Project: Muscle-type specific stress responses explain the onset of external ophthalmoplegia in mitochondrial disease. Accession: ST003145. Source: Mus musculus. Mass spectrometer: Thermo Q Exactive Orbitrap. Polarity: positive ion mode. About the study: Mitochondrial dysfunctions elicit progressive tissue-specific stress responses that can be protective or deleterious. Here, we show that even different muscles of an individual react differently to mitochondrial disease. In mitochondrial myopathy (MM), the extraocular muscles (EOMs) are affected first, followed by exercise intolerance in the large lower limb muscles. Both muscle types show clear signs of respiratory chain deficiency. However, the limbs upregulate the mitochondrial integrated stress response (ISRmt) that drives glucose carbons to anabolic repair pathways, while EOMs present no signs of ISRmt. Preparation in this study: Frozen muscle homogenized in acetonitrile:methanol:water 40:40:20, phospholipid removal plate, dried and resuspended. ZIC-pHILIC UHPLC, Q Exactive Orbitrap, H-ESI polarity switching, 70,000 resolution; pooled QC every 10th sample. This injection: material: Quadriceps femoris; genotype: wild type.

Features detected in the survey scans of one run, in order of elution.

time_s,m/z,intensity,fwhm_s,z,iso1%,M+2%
363,225.132,2.3e5,12,-,-,-
363,56.050,2.3e5,59,-,-,-
363,217.068,2.1e5,10,-,-,-
363,56.013,1.8e5,28,-,-,-
363,158.081,1.7e5,7,-,-,-
363,168.123,1.4e5,12,-,-,-
363,128.071,1.4e5,13,-,-,-
364,185.053,2.4e6,6,-,-,-
364,297.153,2.2e6,6,1,9,-
364,88.039,1.7e6,7,-,-,-
364,215.139,1.5e6,7,-,-,-
364,228.098,1.1e6,8,-,-,-
364,275.171,7.8e5,7,-,-,-
364,196.984,6.0e5,17,-,-,-
364,197.078,4.8e5,12,-,-,-
364,310.132,4.5e5,6,-,-,-
364,218.966,4.2e5,12,-,-,-
364,130.050,4.2e5,7,-,-,-
364,321.092,4.1e5,6,-,-,-
364,59.073,3.9e5,13,-,-,-
364,110.021,3.8e5,6,-,-,-
364,206.102,2.5e5,6,-,-,-
364,217.118,2.3e5,9,-,-,-
364,312.166,2.2e5,6,-,-,-
364,154.123,2.1e5,6,-,-,-
364,198.185,2.0e5,42,-,-,-
364,227.114,1.8e5,6,-,-,-
364,204.152,1.7e5,12,-,-,-
364,284.161,1.6e5,10,-,-,-
364,84.081,1.4e5,19,-,-,-
365,187.108,1.7e6,7,-,-,-
365,85.028,7.8e5,12,-,-,-
365,161.092,6.1e5,9,-,-,-
365,201.123,3.2e5,13,-,-,-
365,153.027,3.1e5,7,-,-,-
365,239.103,3.1e5,9,-,-,-
365,332.114,2.6e5,5,-,-,-
365,250.080,2.4e5,20,-,-,-
365,144.108,2.3e5,15,-,-,-
365,292.121,1.7e5,6,-,-,-
365,225.054,1.3e5,5,-,-,-
367,207.035,1.3e6,7,-,-,-
367,205.121,5.1e5,7,-,-,-
367,291.106,3.2e5,7,-,-,-
367,144.096,2.7e5,10,-,-,-
367,343.074,2.5e5,5,-,-,-
367,213.931,2.0e5,6,-,-,-
367,330.060,1.6e5,6,-,-,-
368,107.967,2.1e6,9,-,-,-
368,244.005,1.1e6,8,-,-,-
368,265.987,3.9e5,8,-,-,-
368,147.959,3.8e5,10,-,-,-
368,192.944,3.6e5,7,-,-,-
368,380.044,3.2e5,6,-,-,-
368,165.014,2.1e5,8,-,-,-
369,215.125,2.9e5,6,-,-,-
370,148.994,3.3e5,7,-,-,-
370,162.014,1.6e5,6,-,-,-
372,268.140,8.9e5,13,-,-,-
375,122.069,3.6e5,16,-,-,-
375,331.209,2.7e5,15,-,-,-
375,78.066,1.6e5,14,-,-,-
376,132.105,1.8e6,6,-,-,-
376,105.042,5.7e5,37,-,-,-
377,62.037,1.7e6,16,-,-,-
377,83.022,4.9e5,16,-,-,-
377,273.167,4.5e5,17,-,-,-
378,122.075,4.2e5,16,-,-,-
378,322.023,2.2e5,7,-,-,-
381,216.058,1.7e6,20,-,-,-
381,85.028,1.4e6,7,-,-,-
381,61.053,6.0e5,8,-,-,-
382,120.102,7.5e5,17,-,-,-
382,133.099,6.7e5,13,-,-,-
382,327.090,4.2e5,8,-,-,-
382,282.030,3.9e5,12,-,-,-
383,59.073,8.2e5,8,-,-,-
383,329.142,6.9e5,12,-,-,-
384,130.050,6.1e5,13,-,-,-
384,129.066,5.3e5,15,-,-,-
385,381.085,2.3e6,15,1,18,-
385,174.014,9.0e5,12,-,-,-
385,173.129,6.8e5,10,-,-,-
385,490.198,4.5e5,7,-,-,-
386,204.095,9.3e5,7,-,-,-
386,403.067,7.9e5,19,-,-,-
386,72.081,3.1e5,21,-,-,-
388,227.108,4.6e5,15,-,-,-
389,144.138,1.1e6,24,-,-,-
390,204.436,1.1e6,22,-,-,-
390,195.996,6.3e5,14,-,-,-
390,232.033,6.1e5,10,-,-,-
391,204.433,1.2e6,17,-,-,-
391,60.081,1.2e6,14,-,-,-
391,145.105,4.8e5,10,-,-,-
392,407.239,2.5e6,19,-,-,-
392,266.097,5.2e5,14,-,-,-
393,204.358,7.6e5,16,-,-,-
394,145.050,1.9e6,13,-,-,-
394,203.813,1.3e6,20,-,-,-
396,207.130,1.6e6,22,-,-,-
396,102.091,1.4e6,19,-,-,-
396,204.356,8.1e5,20,-,-,-
396,59.072,5.9e5,20,-,-,-
396,132.104,5.0e5,7,-,-,-
397,204.203,2.2e6,21,-,-,-
397,100.112,1.2e6,19,-,-,-
397,203.890,7.8e5,20,-,-,-
397,251.185,7.1e5,33,-,-,-
397,234.918,5.4e5,13,-,-,-
398,168.946,1.2e6,22,-,-,-
399,204.093,2.0e6,16,-,-,-
399,58.064,1.3e6,14,-,-,-
399,328.160,5.3e5,10,-,-,-
400,184.920,6.6e5,30,-,-,-
400,326.253,2.4e5,7,-,-,-
401,309.227,4.8e5,16,-,-,-
403,128.076,4.1e5,14,-,-,-
403,130.159,3.1e5,30,-,-,-
404,136.097,1.2e6,14,-,-,-
404,141.066,7.9e5,9,-,-,-
404,102.091,7.6e5,6,-,-,-
404,178.108,4.1e5,12,-,-,-
405,74.096,2.4e6,12,-,-,-
405,72.081,3.6e5,17,-,-,-
406,118.081,1.8e6,7,-,-,-
406,215.043,1.2e6,13,-,-,-
406,167.043,9.8e5,10,-,-,-
406,248.124,5.1e5,13,-,-,-
407,84.044,1.9e6,9,-,-,-
407,221.051,4.6e5,9,-,-,-
407,128.070,4.0e5,9,-,-,-
408,150.089,2.4e6,17,2,12,-
408,141.084,1.6e6,12,-,-,-
408,321.153,8.5e5,15,-,-,-
408,186.113,5.6e5,13,-,-,-
408,242.158,4.9e5,12,-,-,-
408,59.069,1.9e5,15,-,-,-
408,200.894,1.8e5,10,-,-,-
410,308.182,1.4e6,8,1,23,-
410,189.087,9.7e5,13,-,-,-
410,180.061,9.0e5,15,-,-,-
410,321.202,6.5e5,14,-,-,-
410,177.087,5.0e5,7,-,-,-
410,246.032,2.8e5,9,-,-,-
410,329.142,2.7e5,7,-,-,-
411,276.155,1.3e6,9,-,-,-
411,176.066,8.3e5,10,-,-,-
411,192.024,5.0e5,12,-,-,-
411,191.150,3.8e5,21,-,-,-
411,343.135,3.6e5,8,-,-,-
412,119.093,6.8e5,16,-,-,-
412,232.032,4.6e5,14,-,-,-
412,202.119,3.4e5,13,-,-,-
412,222.020,2.7e5,14,-,-,-
413,112.051,9.6e5,9,-,-,-
413,141.586,3.7e5,15,-,-,-
413,384.295,2.0e5,9,-,-,-
414,218.139,1.7e6,20,1,13,-
414,132.107,7.9e5,13,-,-,-
414,132.098,7.4e5,13,-,-,-
414,69.070,3.7e5,12,-,-,-
414,148.060,3.5e5,16,-,-,-
414,196.035,3.3e5,10,-,-,-
414,370.234,3.1e5,10,-,-,-
414,315.158,2.7e5,10,-,-,-
414,346.234,1.8e5,8,-,-,-
415,257.147,1.4e6,12,-,-,-
415,255.109,2.8e5,10,-,-,-
417,156.042,1.4e6,15,-,-,-
417,184.064,1.4e6,15,-,-,-
417,118.093,1.3e6,9,-,-,-
417,118.078,1.0e6,12,-,-,-
417,112.051,6.0e5,7,-,-,-
417,134.106,5.3e5,17,-,-,-
417,225.132,2.3e5,8,-,-,-
417,288.192,2.2e5,9,-,-,-
418,118.121,1.2e6,10,-,-,-
418,118.099,1.1e6,14,-,-,-
418,118.075,9.2e5,9,-,-,-
418,119.092,9.0e5,15,-,-,-
418,87.100,8.7e5,15,-,-,-
418,118.096,8.3e5,14,-,-,-
418,118.077,7.4e5,8,-,-,-
418,102.128,7.0e5,16,-,-,-
418,117.950,6.2e5,9,-,-,-
418,176.139,4.4e5,13,-,-,-
418,133.099,4.2e5,13,-,-,-
418,131.090,3.2e5,34,-,-,-
418,291.264,3.0e5,12,-,-,-
418,70.065,2.2e5,17,-,-,-
418,162.076,2.1e5,24,-,-,-
418,112.087,1.8e5,15,-,-,-
419,118.094,9.5e5,13,-,-,-
419,72.081,9.0e5,22,-,-,-
419,193.144,4.6e5,50,-,-,-
419,222.149,4.0e5,14,-,-,-
419,166.107,3.5e5,19,-,-,-
419,202.992,2.9e5,22,-,-,-
419,275.047,1.8e5,10,-,-,-
